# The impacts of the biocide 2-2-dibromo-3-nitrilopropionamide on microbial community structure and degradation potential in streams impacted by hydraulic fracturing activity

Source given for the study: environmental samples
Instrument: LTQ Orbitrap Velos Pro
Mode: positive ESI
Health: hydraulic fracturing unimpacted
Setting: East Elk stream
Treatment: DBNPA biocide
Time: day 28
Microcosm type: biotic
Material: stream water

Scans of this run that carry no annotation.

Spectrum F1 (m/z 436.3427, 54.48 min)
Peak: 336.2281, Intensity: 1000; Peak: 337.2315, Intensity: 832; Peak: 226.1915, Intensity: 521; Peak: 418.3257, Intensity: 343; Peak: 417.3224, Intensity: 283; Peak: 209.1649, Intensity: 260; Peak: 210.1489, Intensity: 237; Peak: 227.1949, Intensity: 211; Peak: 210.1682, Intensity: 97; Peak: 211.1520, Intensity: 66; Peak: 228.1593, Intensity: 51; Peak: 335.2443, Intensity: 51; Peak: 326.2812, Intensity: 48; Peak: 309.2538, Intensity: 33

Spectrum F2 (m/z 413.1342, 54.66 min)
Peak: 396.0693, Intensity: 1000; Peak: 369.0797, Intensity: 892; Peak: 396.1273, Intensity: 748; Peak: 404.7843, Intensity: 200; Peak: 395.0659, Intensity: 181; Peak: 397.0711, Intensity: 172; Peak: 368.0753, Intensity: 122; Peak: 306.0762, Intensity: 87; Peak: 306.0991, Intensity: 74; Peak: 342.0943, Intensity: 67; Peak: 386.0848, Intensity: 67; Peak: 175.0026, Intensity: 60; Peak: 120.0238, Intensity: 58; Peak: 386.0666, Intensity: 55; Peak: 378.1154, Intensity: 54; Peak: 305.1164, Intensity: 46; Peak: 113.0856, Intensity: 43; Peak: 324.0868, Intensity: 40

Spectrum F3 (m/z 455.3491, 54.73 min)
Peak: 437.3394, Intensity: 1000; Peak: 436.3365, Intensity: 664; Peak: 209.1650, Intensity: 152; Peak: 210.1683, Intensity: 143; Peak: 337.2317, Intensity: 142; Peak: 445.8416, Intensity: 84; Peak: 226.1913, Intensity: 56; Peak: 338.2345, Intensity: 52; Peak: 435.3330, Intensity: 51; Peak: 336.2280, Intensity: 51; Peak: 227.1950, Intensity: 49; Peak: 211.1521, Intensity: 36; Peak: 418.3263, Intensity: 36; Peak: 445.3394, Intensity: 34; Peak: 427.0927, Intensity: 33; Peak: 210.1487, Intensity: 33

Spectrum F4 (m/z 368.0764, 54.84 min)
Peak: 351.0694, Intensity: 1000; Peak: 350.0661, Intensity: 624; Peak: 337.2122, Intensity: 482; Peak: 210.1489, Intensity: 41; Peak: 242.1748, Intensity: 34

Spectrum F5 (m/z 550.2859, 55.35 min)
Peak: 359.1702, Intensity: 1000; Peak: 341.1596, Intensity: 756; Peak: 532.1505, Intensity: 525; Peak: 469.2072, Intensity: 410; Peak: 505.1027, Intensity: 335; Peak: 487.2167, Intensity: 334; Peak: 201.1025, Intensity: 317; Peak: 213.1121, Intensity: 315; Peak: 331.1388, Intensity: 206; Peak: 350.0655, Intensity: 138; Peak: 373.1853, Intensity: 128; Peak: 532.0764, Intensity: 96; Peak: 522.1318, Intensity: 66; Peak: 377.1832, Intensity: 63; Peak: 469.2424, Intensity: 56; Peak: 355.1750, Intensity: 52; Peak: 497.6582, Intensity: 49; Peak: 271.7601, Intensity: 48

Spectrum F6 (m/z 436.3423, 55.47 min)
Peak: 336.2282, Intensity: 1000; Peak: 337.2316, Intensity: 928; Peak: 226.1915, Intensity: 539; Peak: 418.3257, Intensity: 443; Peak: 227.1949, Intensity: 321; Peak: 210.1489, Intensity: 294; Peak: 209.1649, Intensity: 287; Peak: 417.3225, Intensity: 272; Peak: 210.1683, Intensity: 123; Peak: 211.1524, Intensity: 82; Peak: 335.2436, Intensity: 57; Peak: 228.1591, Intensity: 50; Peak: 309.2535, Intensity: 39; Peak: 326.2809, Intensity: 34

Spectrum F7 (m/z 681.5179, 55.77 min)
Peak: 662.5051, Intensity: 1000; Peak: 663.5079, Intensity: 777; Peak: 436.3369, Intensity: 368; Peak: 435.3335, Intensity: 203; Peak: 337.2320, Intensity: 99; Peak: 336.2283, Intensity: 89; Peak: 453.3636, Intensity: 83; Peak: 209.1651, Intensity: 77; Peak: 437.3400, Intensity: 63; Peak: 644.4941, Intensity: 59; Peak: 454.3466, Intensity: 59; Peak: 563.3997, Intensity: 56; Peak: 553.4523, Intensity: 43; Peak: 210.1685, Intensity: 40; Peak: 452.3604, Intensity: 38; Peak: 327.2842, Intensity: 37; Peak: 326.2807, Intensity: 34; Peak: 226.1918, Intensity: 33

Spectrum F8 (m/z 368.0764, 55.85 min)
Peak: 351.0694, Intensity: 1000; Peak: 337.2122, Intensity: 645; Peak: 350.0660, Intensity: 240; Peak: 210.1488, Intensity: 55

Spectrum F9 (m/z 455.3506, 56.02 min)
Peak: 437.3394, Intensity: 1000; Peak: 436.3365, Intensity: 391; Peak: 210.1683, Intensity: 118; Peak: 209.1650, Intensity: 100; Peak: 437.2911, Intensity: 97; Peak: 337.2317, Intensity: 68; Peak: 338.2344, Intensity: 49; Peak: 435.3335, Intensity: 49; Peak: 445.8424, Intensity: 42; Peak: 226.1913, Intensity: 36; Peak: 227.1950, Intensity: 31; Peak: 336.2282, Intensity: 30

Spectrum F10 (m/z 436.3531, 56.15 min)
Peak: 336.2281, Intensity: 1000; Peak: 337.2315, Intensity: 945; Peak: 226.1914, Intensity: 524; Peak: 418.3257, Intensity: 407; Peak: 391.2959, Intensity: 327; Peak: 227.1948, Intensity: 257; Peak: 209.1650, Intensity: 244; Peak: 210.1488, Intensity: 241; Peak: 417.3225, Intensity: 226; Peak: 210.1683, Intensity: 120; Peak: 211.1521, Intensity: 90; Peak: 335.2440, Intensity: 68; Peak: 228.1591, Intensity: 56; Peak: 309.2536, Intensity: 34

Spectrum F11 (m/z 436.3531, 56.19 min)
Peak: 392.2994, Intensity: 1000; Peak: 337.2314, Intensity: 274; Peak: 336.2281, Intensity: 212; Peak: 226.1914, Intensity: 179; Peak: 338.2344, Intensity: 162; Peak: 209.1646, Intensity: 89; Peak: 391.2960, Intensity: 89; Peak: 227.1950, Intensity: 85; Peak: 419.3271, Intensity: 76; Peak: 418.3264, Intensity: 71; Peak: 338.2172, Intensity: 69; Peak: 210.1681, Intensity: 59; Peak: 210.1476, Intensity: 53; Peak: 410.0770, Intensity: 49; Peak: 211.1523, Intensity: 39; Peak: 212.1627, Intensity: 35; Peak: 421.1980, Intensity: 31

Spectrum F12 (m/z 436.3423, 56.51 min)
Peak: 337.2316, Intensity: 1000; Peak: 336.2281, Intensity: 902; Peak: 226.1914, Intensity: 592; Peak: 418.3256, Intensity: 487; Peak: 209.1649, Intensity: 300; Peak: 210.1489, Intensity: 281; Peak: 227.1949, Intensity: 281; Peak: 417.3224, Intensity: 274; Peak: 210.1682, Intensity: 143; Peak: 211.1520, Intensity: 82; Peak: 228.1593, Intensity: 81; Peak: 326.2803, Intensity: 59; Peak: 309.2538, Intensity: 47; Peak: 182.1543, Intensity: 39; Peak: 335.2443, Intensity: 34
